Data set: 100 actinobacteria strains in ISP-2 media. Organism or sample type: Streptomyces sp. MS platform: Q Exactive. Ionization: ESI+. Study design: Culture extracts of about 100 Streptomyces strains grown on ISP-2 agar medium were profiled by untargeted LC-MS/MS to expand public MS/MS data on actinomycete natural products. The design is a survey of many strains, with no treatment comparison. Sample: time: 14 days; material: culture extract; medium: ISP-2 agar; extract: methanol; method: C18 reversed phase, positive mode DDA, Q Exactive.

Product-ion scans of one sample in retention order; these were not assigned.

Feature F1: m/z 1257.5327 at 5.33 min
590.278   100.0% | 484.203   93.8% | 358.172   75.9% | 501.230   61.3% | 329.146   45.3% | 447.220   39.3% | 319.161   38.5% | 775.348   29.6% | 591.282   27.9% | 272.124   20.0%

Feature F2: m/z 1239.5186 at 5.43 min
590.278   100.0% | 484.203   79.0% | 358.172   56.2% | 501.230   49.3% | 447.220   41.8% | 319.161   34.3% | 329.147   31.5% | 775.346   24.9% | 669.272   17.7% | 341.145   14.5%

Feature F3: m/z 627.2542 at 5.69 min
301.237   100.0% | 117.055   17.4% | 302.241   10.1% | 155.010   8.3% | 283.227   5.9% | 291.003   3.6% | 111.117   3.2% | 229.047   2.7%

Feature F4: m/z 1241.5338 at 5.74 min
484.203   100.0% | 590.278   86.9% | 358.172   78.0% | 501.230   57.7% | 447.219   44.4% | 329.147   40.3% | 319.161   38.4% | 775.346   23.0% | 669.271   20.0% | 341.145   20.0%

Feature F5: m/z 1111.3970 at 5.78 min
261.037   100.0% | 335.073   89.2% | 405.079   32.2% | 109.028   24.0% | 173.021   18.6% | 243.026   18.4% | 387.068   15.4% | 369.058   13.7% | 225.016   10.9% | 127.039   7.9%

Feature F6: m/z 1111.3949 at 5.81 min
261.037   100.0% | 335.074   88.8% | 405.079   31.8% | 109.028   23.4% | 243.026   18.6% | 173.021   15.8% | 387.068   15.6% | 225.016   12.5% | 369.058   12.4% | 355.248   10.0%

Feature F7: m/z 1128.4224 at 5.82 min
335.074   100.0% | 261.037   91.2% | 405.079   50.6% | 387.069   17.5% | 109.028   15.3% | 243.026   14.5% | 173.021   12.7% | 369.058   10.1% | 225.016   8.2% | 355.248   8.0%

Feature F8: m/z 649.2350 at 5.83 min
649.236   100.0% | 349.006   80.0% | 495.233   54.3% | 330.995   38.8% | 256.959   30.3% | 403.185   29.3% | 269.040   26.7% | 176.992   24.9% | 301.237   23.6% | 631.226   22.2%

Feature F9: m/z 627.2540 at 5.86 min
301.237   100.0% | 155.010   31.7% | 291.003   11.2% | 302.241   9.4% | 229.047   8.2% | 211.037   8.2% | 173.021   6.6% | 437.230   5.0% | 247.058   4.2% | 234.977   3.1%

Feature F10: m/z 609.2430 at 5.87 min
301.237   100.0% | 155.010   36.5% | 138.055   27.2% | 204.087   14.3% | 211.036   12.9% | 302.241   10.8% | 291.003   10.2% | 283.227   8.3% | 126.055   8.2% | 168.065   7.1%

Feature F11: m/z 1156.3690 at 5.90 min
590.278   100.0% | 484.203   91.4% | 358.172   71.5% | 501.230   50.0% | 447.220   45.3% | 319.161   34.7% | 329.147   33.6% | 775.345   29.0% | 669.272   22.8% | 272.124   18.5%

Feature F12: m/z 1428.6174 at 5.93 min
590.278   100.0% | 484.203   88.8% | 358.172   64.2% | 501.230   52.9% | 447.219   41.8% | 319.161   34.4% | 329.147   33.4% | 775.346   28.5% | 669.272   20.2% | 272.124   15.2%

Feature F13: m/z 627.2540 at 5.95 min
301.237   100.0% | 155.010   33.0% | 302.241   10.6% | 291.003   10.3% | 211.036   8.9% | 229.047   8.5% | 173.021   6.7% | 437.230   5.2% | 247.058   4.2% | 234.976   3.7%

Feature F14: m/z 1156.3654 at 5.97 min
590.278   100.0% | 484.203   86.4% | 358.172   66.3% | 447.220   47.4% | 501.230   42.6% | 329.147   29.7% | 319.161   27.5% | 775.347   25.5% | 669.275   19.5% | 272.124   14.2%

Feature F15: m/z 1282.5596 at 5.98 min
647.299   100.0% | 358.172   92.1% | 484.203   89.1% | 501.230   66.7% | 429.209   55.0% | 572.267   49.0% | 504.241   47.0% | 376.182   37.2% | 555.240   36.0% | 329.148   31.0%

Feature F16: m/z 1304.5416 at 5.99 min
854.349   100.0% | 669.281   14.7% | 855.353   14.6% | 299.258   3.5%

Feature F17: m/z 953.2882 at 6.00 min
484.203   100.0% | 590.278   93.4% | 358.172   81.4% | 501.230   60.3% | 329.147   49.6% | 447.220   44.7% | 319.161   42.3% | 272.124   20.9% | 775.346   17.8% | 341.145   17.2%

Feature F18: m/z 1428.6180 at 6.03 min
590.278   100.0% | 484.203   83.5% | 358.172   65.8% | 501.230   48.3% | 447.220   43.9% | 329.146   37.3% | 319.161   32.5% | 775.345   27.1% | 669.271   22.2% | 483.219   17.0%

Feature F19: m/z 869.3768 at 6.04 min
335.073   100.0% | 261.037   51.5% | 173.021   29.9% | 355.248   8.1% | 211.205   6.0% | 109.028   5.6% | 336.076   4.2% | 163.060   4.1% | 155.010   3.5% | 127.039   3.4%

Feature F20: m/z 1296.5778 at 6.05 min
358.172   100.0% | 661.315   92.1% | 484.203   89.4% | 429.208   73.3% | 501.230   65.2% | 572.268   55.4% | 555.240   48.5% | 518.256   48.2% | 329.144   36.4% | 390.198   35.1%

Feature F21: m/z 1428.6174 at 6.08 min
484.203   100.0% | 590.278   97.6% | 358.172   85.4% | 501.230   57.8% | 447.220   48.5% | 329.147   43.8% | 319.161   38.3% | 591.280   28.2% | 775.345   26.7% | 485.207   24.2%

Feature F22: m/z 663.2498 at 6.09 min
349.006   100.0% | 315.253   18.3% | 195.003   15.2% | 330.995   12.6% | 256.959   10.7% | 663.251   9.5% | 176.992   8.1% | 509.248   4.9% | 350.010   3.0% | 274.969   2.8%

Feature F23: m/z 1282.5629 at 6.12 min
647.299   100.0% | 484.204   97.0% | 358.172   90.1% | 501.230   72.8% | 429.209   59.9% | 504.241   48.0% | 376.183   40.9% | 572.267   39.9% | 555.241   30.0% | 669.272   28.5%

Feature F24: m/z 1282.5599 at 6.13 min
647.299   100.0% | 484.203   97.4% | 358.172   93.4% | 501.230   71.4% | 429.209   57.5% | 504.242   49.0% | 572.268   41.3% | 329.148   35.4% | 555.241   34.3% | 376.182   33.0%

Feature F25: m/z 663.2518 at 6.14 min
349.006   100.0% | 315.253   20.5% | 195.003   15.9% | 663.251   13.8% | 256.958   13.1% | 330.995   12.3% | 509.248   7.8% | 176.992   7.3% | 269.040   4.5% | 350.010   3.4%

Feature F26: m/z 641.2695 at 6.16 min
315.253   100.0% | 155.010   21.6% | 316.256   10.8% | 291.003   7.2% | 229.047   5.9% | 211.036   5.9% | 173.021   4.2% | 451.245   2.9% | 247.058   2.9% | 117.055   2.8%

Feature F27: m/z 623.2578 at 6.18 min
315.253   100.0% | 155.010   32.6% | 297.242   11.7% | 316.256   11.3% | 211.036   9.9% | 291.003   9.0% | 229.047   6.3% | 195.041   4.8% | 123.080   3.8% | 111.117   3.7%

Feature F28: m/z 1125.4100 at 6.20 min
261.037   100.0% | 335.074   81.4% | 405.079   31.2% | 109.028   23.6% | 173.021   17.8% | 243.026   17.2% | 387.069   14.0% | 369.058   11.0% | 225.016   10.9% | 127.039   10.3%

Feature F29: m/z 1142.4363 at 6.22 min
335.073   100.0% | 261.037   89.1% | 405.079   48.1% | 109.028   17.7% | 387.068   15.9% | 243.026   12.8% | 369.058   12.3% | 173.021   11.3% | 369.263   8.4% | 225.016   8.2%

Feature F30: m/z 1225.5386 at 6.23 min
590.278   100.0% | 484.203   92.3% | 358.172   66.8% | 501.230   54.3% | 447.219   45.2% | 329.147   36.2% | 319.161   34.3% | 775.346   23.9% | 669.272   16.4% | 341.145   16.2%

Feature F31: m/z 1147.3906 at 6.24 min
357.056   100.0% | 761.127   93.2% | 743.322   48.7% | 427.061   47.5% | 265.008   26.2% | 607.124   25.6% | 409.050   19.0% | 669.079   15.7% | 589.319   11.9% | 176.992   11.5%

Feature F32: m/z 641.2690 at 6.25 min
315.253   100.0% | 155.010   32.7% | 316.256   11.4% | 291.003   10.8% | 211.036   9.0% | 229.047   8.7% | 173.021   6.6% | 451.245   5.0% | 247.057   4.8% | 234.976   3.4%

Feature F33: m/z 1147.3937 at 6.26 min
357.056   100.0% | 761.127   87.7% | 743.321   48.1% | 427.061   44.2% | 265.008   32.2% | 607.125   23.4% | 409.050   19.4% | 176.992   12.1% | 581.063   9.4% | 589.319   8.9%

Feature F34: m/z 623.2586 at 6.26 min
315.253   100.0% | 155.010   37.1% | 211.036   11.1% | 316.256   10.7% | 291.003   8.6% | 229.047   8.4% | 297.242   6.0% | 195.041   4.5% | 451.245   3.2% | 123.080   2.9%

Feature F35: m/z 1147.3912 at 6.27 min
357.056   100.0% | 761.127   80.8% | 743.321   46.4% | 427.061   42.2% | 265.008   32.5% | 607.124   32.3% | 409.051   17.1% | 176.992   14.4% | 589.318   11.8% | 762.128   10.1%

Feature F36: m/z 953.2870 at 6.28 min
484.203   100.0% | 590.278   92.4% | 358.172   84.9% | 501.230   56.8% | 447.220   47.6% | 319.161   46.4% | 329.147   45.8% | 272.124   25.7% | 341.146   23.1% | 669.272   19.3%

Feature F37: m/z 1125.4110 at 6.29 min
261.037   100.0% | 335.074   83.9% | 405.079   29.1% | 109.028   22.5% | 173.021   17.5% | 243.026   17.0% | 387.069   16.7% | 369.058   11.8% | 225.016   10.5% | 127.039   10.4%

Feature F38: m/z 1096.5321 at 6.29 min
315.253   100.0% | 155.010   33.3% | 395.219   29.4% | 438.261   24.6% | 456.272   14.3% | 316.256   8.0% | 216.063   4.5% | 291.002   3.4% | 451.245   3.2% | 396.222   3.1%

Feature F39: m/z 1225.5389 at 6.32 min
590.278   100.0% | 484.204   90.0% | 358.172   68.7% | 501.230   54.2% | 447.220   42.7% | 329.147   35.3% | 319.161   32.3% | 775.346   25.9% | 669.272   18.2% | 272.124   15.7%

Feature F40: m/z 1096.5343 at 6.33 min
315.253   100.0% | 395.219   33.2% | 155.010   32.4% | 438.261   18.6% | 456.271   16.2% | 316.256   9.3% | 396.222   4.2% | 216.063   3.9% | 229.047   3.5% | 247.057   3.5%

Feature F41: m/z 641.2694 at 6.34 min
315.253   100.0% | 155.010   33.1% | 291.003   11.1% | 316.256   11.0% | 229.047   8.9% | 211.036   8.6% | 173.021   6.7% | 451.245   4.8% | 247.058   4.7% | 195.042   3.1%

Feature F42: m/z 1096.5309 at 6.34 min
315.253   100.0% | 395.219   35.1% | 155.010   34.6% | 438.262   23.1% | 456.272   18.3% | 316.256   8.8% | 216.063   4.9% | 291.002   3.9% | 451.246   3.6% | 173.021   3.1%

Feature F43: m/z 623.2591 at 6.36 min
315.253   100.0% | 155.010   38.5% | 297.242   14.8% | 211.036   9.5% | 316.256   8.9% | 229.047   8.5% | 291.003   8.0% | 123.080   5.7% | 195.041   4.1% | 115.075   3.5%

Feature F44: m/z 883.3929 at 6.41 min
335.073   100.0% | 261.037   56.6% | 173.021   34.2% | 369.263   8.5% | 225.221   6.2% | 109.028   5.6% | 127.039   4.2% | 336.077   4.2% | 163.060   3.9% | 155.010   2.3%

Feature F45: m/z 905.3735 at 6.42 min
357.056   100.0% | 743.322   55.4% | 176.992   15.2% | 519.108   15.1% | 589.319   13.7% | 744.325   9.2% | 203.052   6.4% | 265.008   5.1% | 358.059   4.2% | 365.106   3.1%

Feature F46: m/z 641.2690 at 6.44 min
315.253   100.0% | 155.010   33.5% | 291.003   10.9% | 316.256   9.6% | 229.047   9.0% | 211.036   8.2% | 173.021   7.3% | 451.245   5.1% | 247.058   4.9% | 195.042   3.2%

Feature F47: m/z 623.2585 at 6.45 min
315.253   100.0% | 297.242   94.6% | 155.010   41.3% | 229.047   13.4% | 298.246   11.4% | 211.036   11.4% | 316.257   9.9% | 123.080   9.3% | 291.003   8.6% | 111.080   5.0%

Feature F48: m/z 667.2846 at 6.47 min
117.054   100.0% | 341.268   78.0% | 323.258   38.1% | 155.010   30.2% | 291.002   10.5% | 229.047   9.4% | 253.047   8.9% | 173.021   7.9% | 342.272   7.8% | 211.036   5.8%

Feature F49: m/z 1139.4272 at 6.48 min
261.037   100.0% | 335.074   81.2% | 405.079   31.4% | 109.028   23.7% | 243.026   19.6% | 173.021   17.2% | 387.069   14.6% | 369.058   12.3% | 225.016   10.4% | 127.039   8.8%

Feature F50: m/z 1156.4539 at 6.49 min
335.074   100.0% | 261.037   89.1% | 405.079   47.7% | 387.068   15.4% | 243.026   14.9% | 109.028   13.6% | 173.021   13.2% | 369.058   12.2% | 225.016   7.5% | 383.279   7.1%

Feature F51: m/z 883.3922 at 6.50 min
335.074   100.0% | 261.037   58.2% | 173.021   35.8% | 109.028   6.3% | 369.263   5.9% | 225.221   5.0% | 336.077   4.3% | 127.039   4.2% | 163.060   4.0% | 299.258   2.5%

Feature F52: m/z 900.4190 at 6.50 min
335.074   100.0% | 261.037   29.4% | 173.021   17.2% | 369.263   6.3% | 225.221   4.5% | 109.028   3.4% | 336.077   3.3% | 387.274   2.1%

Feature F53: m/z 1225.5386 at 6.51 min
590.278   100.0% | 484.203   93.8% | 358.172   67.8% | 501.230   58.2% | 447.220   45.2% | 329.147   39.6% | 319.161   33.3% | 775.347   24.7% | 669.273   19.4% | 341.145   18.8%

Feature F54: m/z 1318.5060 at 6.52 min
335.074   100.0% | 261.037   87.8% | 405.079   51.2% | 387.069   16.3% | 109.028   13.1% | 243.026   12.0% | 369.058   11.0% | 173.021   9.7% | 225.016   7.0% | 383.279   6.2%

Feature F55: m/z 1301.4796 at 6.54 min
261.037   100.0% | 335.073   98.6% | 405.079   45.5% | 109.028   20.8% | 243.026   17.9% | 387.068   17.2% | 173.021   15.6% | 369.058   12.0% | 225.016   9.8% | 127.039   7.8%

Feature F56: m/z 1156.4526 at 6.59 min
335.073   100.0% | 261.037   88.8% | 405.079   45.0% | 387.068   17.1% | 109.028   15.8% | 243.026   14.7% | 173.021   13.7% | 369.058   11.3% | 383.279   8.4% | 225.016   7.7%

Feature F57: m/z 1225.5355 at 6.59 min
590.278   100.0% | 484.204   91.0% | 358.172   57.4% | 501.230   51.9% | 447.219   41.5% | 319.161   32.8% | 329.147   30.6% | 775.344   20.0% | 341.145   16.9% | 669.272   15.4%

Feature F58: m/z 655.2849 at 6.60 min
329.268   100.0% | 117.055   60.5% | 311.258   23.5% | 155.010   18.1% | 330.272   11.7% | 253.047   6.9% | 229.047   6.5% | 291.003   5.9% | 173.021   4.0% | 211.036   3.9%

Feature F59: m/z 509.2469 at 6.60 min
509.248   100.0% | 195.003   36.1% | 176.992   27.0% | 417.201   21.4% | 355.245   15.2% | 491.238   11.0% | 315.253   8.7% | 435.211   8.5% | 433.154   6.6% | 387.193   4.6%

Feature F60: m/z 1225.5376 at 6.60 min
590.278   100.0% | 484.203   91.2% | 358.172   67.0% | 501.230   53.5% | 447.220   43.7% | 329.147   36.9% | 319.161   34.9% | 775.347   25.1% | 669.273   15.9% | 272.124   15.6%
